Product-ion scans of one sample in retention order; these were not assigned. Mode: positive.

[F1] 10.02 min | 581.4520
dominant [>50%]: 581.4491
major [15-50%]: 299.1956,327.2275
minor [4-15%]: 328.2248
trace [<4%]: 101.0753,300.2010,363.1371,412.8550,511.4259,578.4812,578.6578,579.6110

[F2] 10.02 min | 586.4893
dominant [>50%]: 303.2306,583.3613,583.4598,584.4651,586.4908
major [15-50%]: 158.9609,182.7778,226.9514,251.1107,268.9235,273.1920,305.2544,327.2306,328.2299,356.3192,420.8854,547.0283,555.4285

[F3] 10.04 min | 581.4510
dominant [>50%]: 581.4509
major [15-50%]: 299.1961,327.2290
minor [4-15%]: 226.9521,300.1977,327.1818,328.2331,578.6779
trace [<4%]: 133.0546,139.1077,192.1721,216.9278,263.1948,296.2995,403.3380,532.0532,535.0174,578.6332

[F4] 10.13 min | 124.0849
dominant [>50%]: 124.0875
trace [<4%]: 83.0488,83.0600

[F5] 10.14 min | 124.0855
dominant [>50%]: 124.0871
trace [<4%]: 84.0451,107.0644

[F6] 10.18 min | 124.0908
dominant [>50%]: 83.0618
major [15-50%]: 121.9630

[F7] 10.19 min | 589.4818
dominant [>50%]: 586.4894,587.5361,589.4810
major [15-50%]: 587.4854
minor [4-15%]: 95.0857,158.9653,161.0178,226.9504,240.1300,252.8862,272.9544,283.2746,289.2552,303.2264,308.2700,362.2939,585.4887,586.3655

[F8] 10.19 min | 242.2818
dominant [>50%]: 242.2853
minor [4-15%]: 85.0999,106.9497,184.8858
trace [<4%]: 165.1696,174.9969

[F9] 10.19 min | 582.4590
dominant [>50%]: 301.2141,325.2126,582.4601
major [15-50%]: 326.2123
minor [4-15%]: 90.9805,148.9767,170.9996,226.9556,241.1186,265.2581,273.1755,276.9482,309.9012,377.1099,427.2343,517.8687,568.4541,579.6542

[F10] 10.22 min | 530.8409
dominant [>50%]: 226.9540
major [15-50%]: 158.9657
minor [4-15%]: 87.9787,90.9791,132.9873,143.0715,190.9022,227.9599,232.0045,245.0707,296.8635,333.1625,363.1036,392.8837,460.9822,465.1752,468.3477

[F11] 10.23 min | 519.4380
dominant [>50%]: 519.4388
minor [4-15%]: 90.9711,152.1292,184.8872,216.9241,247.0175,247.9884,266.8106,270.3087,274.2210,320.8584,333.2955,365.2093,494.9846,510.6946,514.2805,517.2599,517.3459

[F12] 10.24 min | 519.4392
dominant [>50%]: 519.4379
minor [4-15%]: 226.9507,298.3482,319.2660
trace [<4%]: 90.9787,115.9630,176.0322,177.0536,213.1071,223.1808,280.8476,352.9793,382.9696,391.0930,413.7986,416.8252,451.2545,517.3340

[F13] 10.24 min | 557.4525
dominant [>50%]: 557.4545
minor [4-15%]: 123.0504,158.9609,216.9364,321.1703,327.2178,329.2497,353.4234,404.4704,464.1287,486.9973,509.0685
trace [<4%]: 225.1140,255.0549,294.9391,441.8999,510.7959,555.4121

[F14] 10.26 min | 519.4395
dominant [>50%]: 519.4412
minor [4-15%]: 517.3403
trace [<4%]: 96.9090,151.0734,216.9302,285.1709,286.9869,296.3201,308.9809,319.2634,371.8338,438.9607,457.9741,470.9986,503.2759,516.3173,516.7977,517.4070

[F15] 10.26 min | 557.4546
dominant [>50%]: 557.4555
minor [4-15%]: 90.9792,93.0625,226.9518,275.1569,328.2312,329.2550,382.6592,459.2051,496.9888,511.0710,526.2736,542.4913,553.8260,555.3352
trace [<4%]: 237.0695,493.3385

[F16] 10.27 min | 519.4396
dominant [>50%]: 519.4393
minor [4-15%]: 319.2616,517.3599
trace [<4%]: 123.0910,140.9735,189.1242,218.9062,266.2828,282.8935,317.1598,320.2722,333.8392,417.2763,453.1453,483.0500,509.3210,516.3497,517.2806

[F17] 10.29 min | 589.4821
dominant [>50%]: 589.4813
major [15-50%]: 587.5500
minor [4-15%]: 307.2662,339.3010,342.3423,363.2834,398.8255,523.0170,550.9943,586.4788,587.3624,587.4573
trace [<4%]: 214.1189,290.1299,308.2693,362.2680,389.1912,544.3502

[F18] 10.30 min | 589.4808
dominant [>50%]: 589.4795
major [15-50%]: 587.5515
minor [4-15%]: 95.0850,97.1033,133.0979,151.1513,173.0798,184.0578,221.1564,226.9501,282.2867,308.2288,309.2776,312.3119,405.1553,586.9311,587.4239,587.6480

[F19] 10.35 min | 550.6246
dominant [>50%]: 550.6309
minor [4-15%]: 298.3450,299.3513
trace [<4%]: 183.0948,201.1266,219.1353,226.9636,253.1346,271.3271,293.1347,364.0958,468.9754,483.9368,501.2553,530.3410,531.4169,548.5760,548.6041

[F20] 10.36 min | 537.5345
dominant [>50%]: 282.2789,537.5316
major [15-50%]: 281.2984,299.3059
minor [4-15%]: 164.1082,240.9656,254.2450,282.2126,283.2807,294.2733,300.3151,301.1434,357.0498,448.9875,518.4940

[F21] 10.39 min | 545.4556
dominant [>50%]: 545.4562
major [15-50%]: 316.8578,543.2954
minor [4-15%]: 107.9672,115.9628,184.8871,208.9533,226.9508,243.9402,268.8220,309.9960,317.8652,341.2092,346.2800,417.3013,527.5264,540.5659,543.4731

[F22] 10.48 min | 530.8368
dominant [>50%]: 226.9527
major [15-50%]: 90.9776,158.9671,311.2914,333.2749
minor [4-15%]: 129.0923,226.9044,261.1453,265.1690,277.7954,280.0482,326.9992,333.2286,357.1521,362.9199,455.9588,462.9999,491.3382

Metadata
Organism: Homo sapiens
MS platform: impact
Extract: ethanol-water (9:1)
Clinical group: healthy
Time: day 12
Material: feces
Method: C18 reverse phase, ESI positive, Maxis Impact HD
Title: Malawi Legume Study
